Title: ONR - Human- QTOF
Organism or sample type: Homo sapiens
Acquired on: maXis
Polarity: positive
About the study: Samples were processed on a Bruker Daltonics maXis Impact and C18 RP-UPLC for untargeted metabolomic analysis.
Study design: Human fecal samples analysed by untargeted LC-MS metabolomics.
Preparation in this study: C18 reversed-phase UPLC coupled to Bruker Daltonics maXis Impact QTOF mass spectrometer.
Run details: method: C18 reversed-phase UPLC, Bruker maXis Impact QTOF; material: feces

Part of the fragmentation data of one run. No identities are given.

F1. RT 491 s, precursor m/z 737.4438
strong (>30%): 734.452 735.445 737.447
medium (5-30%): 125.095 151.113 155.105 163.111 171.102 227.129 245.135 291.199 367.211 455.226 489.306 549.343 733.468
weak (<5%): 109.102 193.122 211.093 337.206 349.235 421.221

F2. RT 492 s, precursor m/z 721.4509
strong (>30%): 719.433 721.447
medium (5-30%): 125.096 227.129 351.181 533.312 533.352 547.370 718.426
weak (<5%): 249.150 251.124 267.122 275.198 291.194 293.220 367.204 437.254 449.255 531.331 535.341 577.330 703.445

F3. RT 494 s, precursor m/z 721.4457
strong (>30%): 719.439 721.449
medium (5-30%): 227.127 533.302 533.342 718.449
weak (<5%): 109.100 135.078 163.113 183.101 189.124 291.201 351.180 393.220 423.206 547.360 561.337 577.333 606.380 673.388 701.394 703.450

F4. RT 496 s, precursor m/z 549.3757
strong (>30%): 547.360 549.376
medium (5-30%): 375.170 509.279 546.348
weak (<5%): 95.084 125.097 177.089 181.083 211.094 227.127 249.107 249.144 281.173 295.150 319.109 321.245 337.227 376.171 431.237 510.278 546.408

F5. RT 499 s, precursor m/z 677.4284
strong (>30%): 675.437 677.425
medium (5-30%): 125.095 161.132 171.103 195.098 227.126 245.140 401.226 415.238 419.251 491.329 507.362 517.295 559.327 561.340 563.326 674.412
weak (<5%): 137.095 275.123 521.309 534.331

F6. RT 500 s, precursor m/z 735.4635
strong (>30%): 733.442 735.464
medium (5-30%): 227.133 249.110 437.216 545.321 547.360 732.470
weak (<5%): 125.096 171.104 181.085 189.110 211.096 291.195 421.219 438.217 475.238 507.298 548.367 549.372 717.420 717.457

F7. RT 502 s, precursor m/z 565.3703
strong (>30%): 563.359 565.373
medium (5-30%): 159.118 195.100 207.102 235.132 263.127 265.138 282.281 309.325 310.312 321.242 395.248 423.236 505.350 562.346 562.383
weak (<5%): 135.119 151.075 169.085 321.168 465.324

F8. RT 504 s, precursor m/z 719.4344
strong (>30%): 717.417 719.438
medium (5-30%): 125.097 171.103 227.127 353.192 437.215 533.335 535.312 545.340 716.441 716.488
weak (<5%): 165.087 193.119 211.092 245.137 319.226 393.225 419.235 531.329 559.321 563.356

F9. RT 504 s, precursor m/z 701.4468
strong (>30%): 125.094 171.101 189.112 227.126 371.242 372.247 513.347 539.320 683.447 698.437 699.417
medium (5-30%): 153.091 201.149 217.123 229.140 369.223 397.221 515.335 540.324 545.353 557.329 559.324

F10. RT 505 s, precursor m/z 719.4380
strong (>30%): 717.437 719.437
medium (5-30%): 125.095 163.110 227.133 319.222 531.328 535.337 545.347 716.443
weak (<5%): 107.088 153.092 167.107 353.231 403.243 423.206 477.278 533.345 563.349 601.408 703.446 715.459

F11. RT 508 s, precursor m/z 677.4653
strong (>30%): 675.414 675.442 677.473
medium (5-30%): 125.097 171.101 211.097 227.130 273.191 275.205 297.185 349.273 439.227 533.331 545.343 674.441
weak (<5%): 97.102 193.122 195.102 205.117 305.169 347.223 363.207

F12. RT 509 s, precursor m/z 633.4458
strong (>30%): 631.416 633.452
medium (5-30%): 223.133 333.168 335.180 630.406
weak (<5%): 105.070 109.101 121.103 151.109 193.122 227.126 233.112 307.187 315.155 335.224 347.219 363.211 379.240 491.325 515.294 615.363

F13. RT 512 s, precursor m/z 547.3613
strong (>30%): 545.403 547.363
medium (5-30%): 545.348
weak (<5%): 141.090 263.160 544.336 544.372

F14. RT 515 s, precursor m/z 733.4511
strong (>30%): 731.446 733.452
medium (5-30%): 545.343 730.454
weak (<5%): 125.095 133.102 155.109 211.095 227.125 275.196 319.229 333.167 345.244 389.226 437.220 438.222 439.237 449.246 477.286 493.338 546.347 675.418

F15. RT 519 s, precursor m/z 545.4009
strong (>30%): 545.402
medium (5-30%): 543.325 543.368
weak (<5%): 109.100 137.097 171.102 177.093 181.084 187.151 191.183 207.140 235.131 245.147 247.129 263.161 321.241 345.205 401.227 489.318

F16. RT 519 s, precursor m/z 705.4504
strong (>30%): 703.443 705.448
medium (5-30%): 123.042 125.096 141.090 163.113 189.127 213.111 227.128 245.138 331.183 335.186 405.227 419.248 518.346 519.336 545.341 547.348 563.318 689.460 702.463
weak (<5%): 207.099

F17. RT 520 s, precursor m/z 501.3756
strong (>30%): 501.377
medium (5-30%): 499.356
weak (<5%): 85.066 107.086 113.092 121.100 133.100 139.077 171.101 207.103 227.129 247.088 313.236 483.361 498.370 499.266

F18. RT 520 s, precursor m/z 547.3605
strong (>30%): 545.346 545.400 547.362
medium (5-30%): 233.116
weak (<5%): 101.060 121.103 138.061 151.111 233.078 233.147 249.150 275.167 414.383 417.255 471.362 487.347

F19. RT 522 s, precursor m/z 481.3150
strong (>30%): 481.315
medium (5-30%): 95.052 95.084 139.073 153.089 159.117 169.046 281.170 479.293 479.335
weak (<5%): 125.060 478.310

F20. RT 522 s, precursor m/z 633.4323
strong (>30%): 631.420 633.432
medium (5-30%): 333.168 335.184 630.405
weak (<5%): 111.080 123.079 133.104 149.097 155.104 171.105 191.108 195.124 251.123 353.232 379.235 442.334 475.300 487.266 491.304 577.402 599.380

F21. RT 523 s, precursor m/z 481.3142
strong (>30%): 479.335 481.313
medium (5-30%): 97.101 123.081 151.147 167.105 443.357 478.326 479.234

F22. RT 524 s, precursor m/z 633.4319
strong (>30%): 631.416 633.434
medium (5-30%): 333.170 630.358 630.402
weak (<5%): 135.117 141.093 163.112 172.106 179.068 193.120 221.118 245.153 311.305 319.196 321.242 331.155 334.167 335.178 337.191 363.211 477.350

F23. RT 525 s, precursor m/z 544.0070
strong (>30%): 544.005
medium (5-30%): 109.065 109.102 111.045 119.085 123.120 133.084 149.096 181.083 183.101 191.108 227.132 233.117 239.239 269.143 431.271 541.315 541.356 542.296

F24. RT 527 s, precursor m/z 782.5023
strong (>30%): 782.501
medium (5-30%): 227.128 779.474 779.519 780.495
weak (<5%): 81.072 109.102 125.094 147.118 157.099 161.133 171.101 181.087 183.140 209.115 231.176 251.129 265.142 275.200 283.263 355.262 733.445

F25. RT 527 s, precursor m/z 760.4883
strong (>30%): 760.488
medium (5-30%): 757.467 758.478
weak (<5%): 73.031 107.086 125.095 133.088 153.091 171.099 177.112 191.104 227.128 228.127 232.130 237.107 245.137 303.193 379.215 418.225 419.234 533.352 647.429

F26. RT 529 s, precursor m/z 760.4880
strong (>30%): 760.488
medium (5-30%): 757.466 758.484
weak (<5%): 89.059 109.102 125.093 133.088 137.098 141.091 209.116 221.117 227.123 273.185 291.192 295.227 398.226 417.222 431.239 530.348 575.389 645.414 716.469

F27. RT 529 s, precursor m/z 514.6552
strong (>30%): 514.653
medium (5-30%): 93.069 97.065 123.043 149.094 151.078 153.088 175.114 193.084 211.097 321.235 512.983

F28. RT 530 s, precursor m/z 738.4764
strong (>30%): 738.476
medium (5-30%): 735.466 735.515 736.520
weak (<5%): 125.098 144.079 163.113 193.126 209.154 211.092 213.113 227.127 249.111 251.126 253.143 437.215 547.365 549.378 581.326 694.471 734.483 735.367

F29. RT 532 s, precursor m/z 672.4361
strong (>30%): 672.435
weak (<5%): 89.060 133.084 166.091 171.107 177.113 201.147 227.126 401.226 669.433 670.423

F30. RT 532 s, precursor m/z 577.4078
strong (>30%): 575.385 577.406
medium (5-30%): 574.381
weak (<5%): 107.087 233.112 237.144 239.103 239.239 277.138 279.157 291.122 335.218 347.218 445.296 459.309 517.350 574.342 575.292

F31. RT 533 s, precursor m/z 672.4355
strong (>30%): 672.435
weak (<5%): 89.061 125.096 133.082 144.078 165.087 171.104 177.114 227.124 333.195 377.198 401.232 427.351 669.420 670.437

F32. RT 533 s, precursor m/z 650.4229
strong (>30%): 650.422
medium (5-30%): 647.470
weak (<5%): 89.060 133.085 177.111 535.364 647.417 648.374 648.469

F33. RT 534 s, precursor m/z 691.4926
strong (>30%): 689.453 691.498
medium (5-30%): 628.408 688.451
weak (<5%): 125.098 153.091 191.118 225.075 233.113 267.116 290.170 317.173 318.172 335.192 391.206 395.242 507.366 517.348 530.362 545.354 649.399 651.431

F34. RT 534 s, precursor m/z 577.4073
strong (>30%): 575.389 577.407
medium (5-30%): 163.110 574.388
weak (<5%): 125.097 149.097 161.130 181.082 187.146 269.139 273.186 277.183 319.151 323.178 531.369 535.385 561.401

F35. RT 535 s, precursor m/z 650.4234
strong (>30%): 650.421
medium (5-30%): 647.467 648.475
weak (<5%): 89.059 133.088 349.199 648.423

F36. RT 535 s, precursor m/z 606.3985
strong (>30%): 606.396
medium (5-30%): 603.445 604.449
weak (<5%): 97.103 127.111 133.085 144.078 157.104 159.117 166.089 251.126 263.160 305.171 307.192 321.239 359.216 603.324 603.390 604.392

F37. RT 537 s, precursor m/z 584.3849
strong (>30%): 584.382
weak (<5%): 133.087 144.078 195.101 261.143 267.156 317.174 581.323 581.393 582.367 582.423

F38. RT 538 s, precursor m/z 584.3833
strong (>30%): 584.382
weak (<5%): 89.058 102.068 133.087 135.116 144.074 177.112 207.105 317.172 487.298 581.363 581.402 582.367 582.409

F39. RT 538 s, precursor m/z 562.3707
strong (>30%): 562.370
medium (5-30%): 559.420 560.419
weak (<5%): 89.061 125.097 133.087 233.116 234.118 235.130 261.146 263.163 281.293 282.278 299.301 309.327 310.312 321.242 327.330 359.218 519.313 559.518 560.349

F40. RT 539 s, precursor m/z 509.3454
strong (>30%): 509.346
medium (5-30%): 197.076 506.359 507.335
weak (<5%): 121.100 133.102 137.097 155.104 165.126 185.130 203.189 207.137 209.080 253.102 313.276 314.276 359.217 507.246

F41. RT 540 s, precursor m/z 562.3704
strong (>30%): 562.370
medium (5-30%): 559.419 560.423
weak (<5%): 89.058 133.085 155.103 166.089 233.115 261.146 263.165 281.297 282.280 309.326 310.310 311.339 321.236 327.339 501.361 505.343 531.330 559.367 560.137

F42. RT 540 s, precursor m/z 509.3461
strong (>30%): 509.345
medium (5-30%): 506.353 507.331 507.362
weak (<5%): 95.089 99.080 107.084 133.103 139.037 161.134 169.082 195.062 195.096 197.081 203.143 377.223 507.256

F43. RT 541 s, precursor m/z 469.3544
strong (>30%): 83.086 95.085 111.080 157.085 407.327 467.332 469.355
medium (5-30%): 81.071 109.101 119.084 137.132 139.075 149.133 166.096 408.331

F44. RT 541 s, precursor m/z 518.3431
strong (>30%): 518.343
medium (5-30%): 515.392 516.395
weak (<5%): 109.065 117.090 123.043 133.087 153.090 166.090 189.107 227.127 298.348 321.239 399.287 409.345 419.239 481.275 515.344 516.325

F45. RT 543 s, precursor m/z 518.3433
strong (>30%): 518.343
medium (5-30%): 515.392
weak (<5%): 95.087 133.085 144.078 163.076 177.111 209.077 237.105 261.126 516.350 516.396

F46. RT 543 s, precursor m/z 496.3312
strong (>30%): 496.331
medium (5-30%): 493.351
weak (<5%): 97.100 109.102 123.043 135.118 155.012 177.091 195.100 237.112 245.136 447.304 493.302 494.352 494.563

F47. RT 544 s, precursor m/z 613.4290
strong (>30%): 317.173 613.428
medium (5-30%): 283.262 318.175 427.359 428.361 610.401 611.413
weak (<5%): 119.084 123.044 131.087 173.093 201.133 227.128 269.188 319.224 328.228 407.330 409.346 425.347 545.341 610.585

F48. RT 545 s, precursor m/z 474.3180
strong (>30%): 474.317
medium (5-30%): 349.271 471.368
weak (<5%): 89.060 133.088 135.079 472.245 472.356

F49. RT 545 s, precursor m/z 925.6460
strong (>30%): 925.645
medium (5-30%): 922.551 922.606 923.573
weak (<5%): 133.091 165.126 189.107 211.091 231.945 335.183 375.205 485.327 523.362 524.361 921.599

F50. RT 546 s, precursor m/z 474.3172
strong (>30%): 474.318
medium (5-30%): 135.117 349.273 471.324 471.368 472.360
weak (<5%): 95.086

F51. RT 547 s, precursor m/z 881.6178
strong (>30%): 881.618
medium (5-30%): 879.562
weak (<5%): 189.111 193.126 207.080 227.129 313.276 549.367 877.546 878.540 878.591 879.455

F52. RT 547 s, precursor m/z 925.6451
strong (>30%): 925.644
medium (5-30%): 523.367 922.586 923.585
weak (<5%): 147.121 235.130 524.363 545.346 549.376 921.548 921.594 922.008 922.541 923.431

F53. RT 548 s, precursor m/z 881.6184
strong (>30%): 881.617
medium (5-30%): 879.551
weak (<5%): 123.084 137.060 140.068 143.106 149.095 227.128 309.172 351.170 427.229 447.314 521.346 523.359 545.341 834.504 877.531 877.577 878.554 879.638

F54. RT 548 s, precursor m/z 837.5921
strong (>30%): 837.592
medium (5-30%): 834.542 835.545
weak (<5%): 171.102 195.102 377.193 521.339 523.356 524.370 545.338 833.534 834.503 834.596

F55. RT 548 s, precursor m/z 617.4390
strong (>30%): 317.173 477.991 540.005 558.018 617.438
medium (5-30%): 125.991 269.938 289.945 318.178 331.955 351.958 353.959 393.971 413.976 415.975 427.356 428.362 455.986 475.998 541.007 614.421 615.420

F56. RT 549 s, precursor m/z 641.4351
strong (>30%): 641.434
medium (5-30%): 125.097 227.124 283.263 345.204 523.352 638.443 639.400 639.438
weak (<5%): 140.069 171.101 189.113 211.093 311.291 317.174 397.221 415.231 427.356 455.332 545.329 625.441 638.611

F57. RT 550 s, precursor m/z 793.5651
strong (>30%): 793.568
medium (5-30%): 790.501 791.522
weak (<5%): 193.123 523.358 539.418 545.349 547.356 773.525 789.539

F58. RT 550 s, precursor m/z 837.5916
strong (>30%): 837.591
medium (5-30%): 833.550 834.544 835.525
weak (<5%): 171.108 189.114 197.078 207.102 341.157 479.334 501.358 545.359

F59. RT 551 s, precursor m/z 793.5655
strong (>30%): 793.566
medium (5-30%): 789.534 790.519 791.522
weak (<5%): 135.086 151.074 165.092 227.127 289.142 295.156 351.212 363.177 395.213 533.386 545.353 621.411 633.417 657.435 666.438 773.487

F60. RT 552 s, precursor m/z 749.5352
strong (>30%): 749.538
medium (5-30%): 746.483 746.528 747.497
weak (<5%): 151.111 167.107 179.103 191.102 279.124 313.274 345.206 357.278 367.213 395.325 433.265 449.336 523.355 546.345 707.436 713.419
